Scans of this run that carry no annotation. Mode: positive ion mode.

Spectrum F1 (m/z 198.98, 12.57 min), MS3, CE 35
strong (>30%): 180.980

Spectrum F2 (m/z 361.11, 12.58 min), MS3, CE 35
strong (>30%): 199.049

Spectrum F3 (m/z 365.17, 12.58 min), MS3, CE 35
strong (>30%): 203.115 305.219 347.124
medium (5-30%): 185.104 245.188 335.222
weak (<5%): 275.636 293.067 316.900

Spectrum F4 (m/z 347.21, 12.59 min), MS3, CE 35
strong (>30%): 185.022
medium (5-30%): 115.729 186.165 329.410
weak (<5%): 203.073

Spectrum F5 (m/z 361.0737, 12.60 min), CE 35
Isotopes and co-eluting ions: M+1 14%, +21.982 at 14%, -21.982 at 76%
strong (>30%): 198.961
medium (5-30%): 185.043
weak (<5%): 343.216

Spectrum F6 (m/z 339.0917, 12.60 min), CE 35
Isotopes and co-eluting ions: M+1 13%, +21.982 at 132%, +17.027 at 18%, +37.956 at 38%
strong (>30%): 176.852 192.048 321.078 322.072
medium (5-30%): 156.072 217.122 224.142 258.208 264.017 276.150 293.085 301.031 302.769 315.772

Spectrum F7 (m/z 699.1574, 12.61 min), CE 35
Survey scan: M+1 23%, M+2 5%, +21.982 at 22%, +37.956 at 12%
strong (>30%): 361.126

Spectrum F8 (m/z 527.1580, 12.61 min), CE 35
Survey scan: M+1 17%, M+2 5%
strong (>30%): 347.121 365.209
medium (5-30%): 467.308 509.223
weak (<5%): 203.159 305.085 348.261 366.205 468.330

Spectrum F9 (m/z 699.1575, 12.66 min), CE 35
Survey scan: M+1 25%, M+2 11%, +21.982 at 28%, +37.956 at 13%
strong (>30%): 361.216
weak (<5%): 350.168 536.460

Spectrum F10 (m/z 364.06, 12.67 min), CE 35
strong (>30%): 152.030
weak (<5%): 135.024 203.059 248.129 305.072 347.204 347.950

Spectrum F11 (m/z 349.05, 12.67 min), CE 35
strong (>30%): 135.953 136.969
medium (5-30%): 119.029 209.945 233.017
weak (<5%): 110.090 211.055

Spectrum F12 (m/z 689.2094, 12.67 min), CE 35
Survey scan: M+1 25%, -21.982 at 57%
strong (>30%): 509.234 527.206 629.239
medium (5-30%): 347.210 365.221 467.155 510.182 528.285 630.451 671.402
weak (<5%): 348.114 350.984 366.244 591.237

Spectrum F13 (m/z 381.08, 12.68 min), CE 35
strong (>30%): 283.093
medium (5-30%): 200.969 218.990 263.166 266.169 270.234 285.046 326.891 337.135 344.958 361.378 363.258
weak (<5%): 252.251 288.884

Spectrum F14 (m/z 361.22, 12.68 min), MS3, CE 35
strong (>30%): 198.939
weak (<5%): 231.923

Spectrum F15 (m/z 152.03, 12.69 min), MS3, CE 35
strong (>30%): 134.889
medium (5-30%): 110.103

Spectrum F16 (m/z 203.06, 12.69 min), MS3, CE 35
strong (>30%): 143.098

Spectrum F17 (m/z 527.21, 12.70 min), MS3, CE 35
strong (>30%): 346.999 365.226 467.222
medium (5-30%): 366.261 407.341 468.291 509.287 510.298
weak (<5%): 185.204 214.993 304.881 348.003 351.086

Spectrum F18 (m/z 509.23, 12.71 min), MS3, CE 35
strong (>30%): 347.288
medium (5-30%): 185.010
weak (<5%): 421.006

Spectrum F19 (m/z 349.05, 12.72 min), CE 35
strong (>30%): 137.012
medium (5-30%): 118.894 233.039
weak (<5%): 109.937

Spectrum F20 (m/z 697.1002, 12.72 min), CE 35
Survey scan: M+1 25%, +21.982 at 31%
strong (>30%): 348.996
medium (5-30%): 348.351 484.580 560.841
weak (<5%): 232.977 485.202

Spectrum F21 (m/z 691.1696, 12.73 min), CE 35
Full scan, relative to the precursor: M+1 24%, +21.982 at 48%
strong (>30%): 349.114
medium (5-30%): 510.416 511.159 527.731 528.398 630.488 672.487 673.431
weak (<5%): 365.194 415.392 468.098 529.356 578.389 631.343

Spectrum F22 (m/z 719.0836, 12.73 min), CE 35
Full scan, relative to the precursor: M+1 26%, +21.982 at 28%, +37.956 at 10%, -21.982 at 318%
strong (>30%): 371.061
weak (<5%): 235.038

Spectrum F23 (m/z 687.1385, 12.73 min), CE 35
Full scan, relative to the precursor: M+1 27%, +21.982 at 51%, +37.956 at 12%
strong (>30%): 348.960
medium (5-30%): 338.115
weak (<5%): 339.160 411.085 589.141

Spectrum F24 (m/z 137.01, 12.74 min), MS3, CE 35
strong (>30%): 119.098

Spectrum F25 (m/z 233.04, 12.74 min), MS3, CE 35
strong (>30%): 96.901
weak (<5%): 137.139

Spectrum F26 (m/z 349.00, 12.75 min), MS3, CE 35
strong (>30%): 136.925
medium (5-30%): 118.975 233.058
weak (<5%): 109.778

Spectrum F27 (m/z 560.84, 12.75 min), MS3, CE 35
strong (>30%): 349.067
medium (5-30%): 543.180

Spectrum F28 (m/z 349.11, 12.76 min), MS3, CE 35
strong (>30%): 136.987 233.099
medium (5-30%): 118.808 342.092
weak (<5%): 109.897 185.102

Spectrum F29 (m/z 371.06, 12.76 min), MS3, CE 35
strong (>30%): 159.031 235.005
medium (5-30%): 120.923
weak (<5%): 118.895 216.838

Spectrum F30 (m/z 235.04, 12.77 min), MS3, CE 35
strong (>30%): 118.990 120.864 217.035
medium (5-30%): 103.305 119.891 175.131 187.161

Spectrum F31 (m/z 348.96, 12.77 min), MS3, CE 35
strong (>30%): 136.853

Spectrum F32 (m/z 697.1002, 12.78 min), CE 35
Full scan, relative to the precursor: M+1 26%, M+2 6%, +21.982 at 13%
strong (>30%): 348.998
medium (5-30%): 484.886 560.998
weak (<5%): 560.303

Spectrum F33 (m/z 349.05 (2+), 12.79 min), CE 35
strong (>30%): 136.998
medium (5-30%): 118.985 233.068
weak (<5%): 109.919

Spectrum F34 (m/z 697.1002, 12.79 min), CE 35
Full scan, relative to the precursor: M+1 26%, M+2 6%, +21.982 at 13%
strong (>30%): 348.989
medium (5-30%): 349.978 484.776 560.832

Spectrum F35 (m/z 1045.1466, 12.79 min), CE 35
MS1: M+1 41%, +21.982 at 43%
strong (>30%): 697.070
medium (5-30%): 349.108
weak (<5%): 484.930 560.827 611.614

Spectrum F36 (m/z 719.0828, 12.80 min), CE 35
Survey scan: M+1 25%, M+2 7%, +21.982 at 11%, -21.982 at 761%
strong (>30%): 371.140
weak (<5%): 235.031

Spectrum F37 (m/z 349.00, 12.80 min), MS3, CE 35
strong (>30%): 137.042 233.037
medium (5-30%): 118.875
weak (<5%): 110.054

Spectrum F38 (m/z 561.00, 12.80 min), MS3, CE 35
strong (>30%): 348.917
weak (<5%): 232.862 398.268

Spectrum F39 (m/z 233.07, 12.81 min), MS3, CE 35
strong (>30%): 96.927
weak (<5%): 137.133 215.343

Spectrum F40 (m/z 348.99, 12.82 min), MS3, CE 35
strong (>30%): 136.926
medium (5-30%): 119.048 233.070
weak (<5%): 109.927

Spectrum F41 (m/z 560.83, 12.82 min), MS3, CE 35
strong (>30%): 349.023
weak (<5%): 425.079

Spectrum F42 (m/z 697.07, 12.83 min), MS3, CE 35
strong (>30%): 349.035 560.766
medium (5-30%): 233.145 484.853
weak (<5%): 323.072 530.464

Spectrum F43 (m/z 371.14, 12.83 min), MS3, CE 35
strong (>30%): 158.961 235.031
medium (5-30%): 120.906
weak (<5%): 118.845 216.897

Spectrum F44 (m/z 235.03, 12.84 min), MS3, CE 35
strong (>30%): 118.785 120.968 216.992
medium (5-30%): 62.064 192.624

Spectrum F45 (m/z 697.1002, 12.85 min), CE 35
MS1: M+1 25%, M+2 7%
strong (>30%): 348.998
medium (5-30%): 350.076 484.833 560.903
weak (<5%): 560.273

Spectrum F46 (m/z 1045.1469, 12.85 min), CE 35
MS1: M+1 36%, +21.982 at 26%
strong (>30%): 696.990
weak (<5%): 631.498 739.875 985.299

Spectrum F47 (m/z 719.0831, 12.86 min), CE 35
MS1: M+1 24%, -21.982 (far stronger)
strong (>30%): 371.132

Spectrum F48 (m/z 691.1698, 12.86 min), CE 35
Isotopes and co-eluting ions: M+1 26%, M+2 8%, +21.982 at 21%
strong (>30%): 349.028
medium (5-30%): 510.760 527.656 528.310
weak (<5%): 347.141 469.242 529.133 630.471 672.385

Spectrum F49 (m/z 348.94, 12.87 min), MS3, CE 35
strong (>30%): 136.999
medium (5-30%): 119.033 233.070
weak (<5%): 109.795

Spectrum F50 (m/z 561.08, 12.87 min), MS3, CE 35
strong (>30%): 349.062
medium (5-30%): 209.409
weak (<5%): 233.053 292.931 556.077

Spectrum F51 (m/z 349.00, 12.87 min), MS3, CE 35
strong (>30%): 136.925
medium (5-30%): 119.021 232.994
weak (<5%): 109.883

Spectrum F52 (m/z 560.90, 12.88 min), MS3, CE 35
strong (>30%): 349.029
weak (<5%): 233.168

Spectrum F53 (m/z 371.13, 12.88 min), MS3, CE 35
strong (>30%): 158.906 235.002
medium (5-30%): 120.902
weak (<5%): 118.988

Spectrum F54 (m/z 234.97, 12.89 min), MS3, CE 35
strong (>30%): 120.912 216.979
medium (5-30%): 118.958 150.301

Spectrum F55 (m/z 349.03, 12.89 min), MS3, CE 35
strong (>30%): 104.582 137.061

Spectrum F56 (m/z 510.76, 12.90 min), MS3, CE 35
strong (>30%): 347.003 348.215
medium (5-30%): 186.151 328.328 349.179 354.562 462.141

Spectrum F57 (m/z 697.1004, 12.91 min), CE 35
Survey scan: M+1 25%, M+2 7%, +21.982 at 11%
strong (>30%): 349.008
medium (5-30%): 350.057 484.832 560.801

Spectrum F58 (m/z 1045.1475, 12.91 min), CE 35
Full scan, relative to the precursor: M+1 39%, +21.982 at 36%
strong (>30%): 697.031
medium (5-30%): 348.667 560.922
weak (<5%): 484.700

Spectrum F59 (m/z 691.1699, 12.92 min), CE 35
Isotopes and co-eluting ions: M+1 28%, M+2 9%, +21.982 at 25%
strong (>30%): 348.989
medium (5-30%): 510.432 511.185 527.269 528.363 630.429 672.205
weak (<5%): 274.092 338.045 347.211 529.311 629.589 631.457

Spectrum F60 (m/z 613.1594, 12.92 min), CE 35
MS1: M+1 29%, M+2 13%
strong (>30%): 355.216 484.204
medium (5-30%): 466.270 595.276
weak (<5%): 409.220 538.269

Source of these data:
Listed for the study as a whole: food metagenome, blank sample
Instrument: LTQ-FT (Thermo Fisher Scientific)
Sample: organism: food metagenome; food: Pork sausage Vienna
Project: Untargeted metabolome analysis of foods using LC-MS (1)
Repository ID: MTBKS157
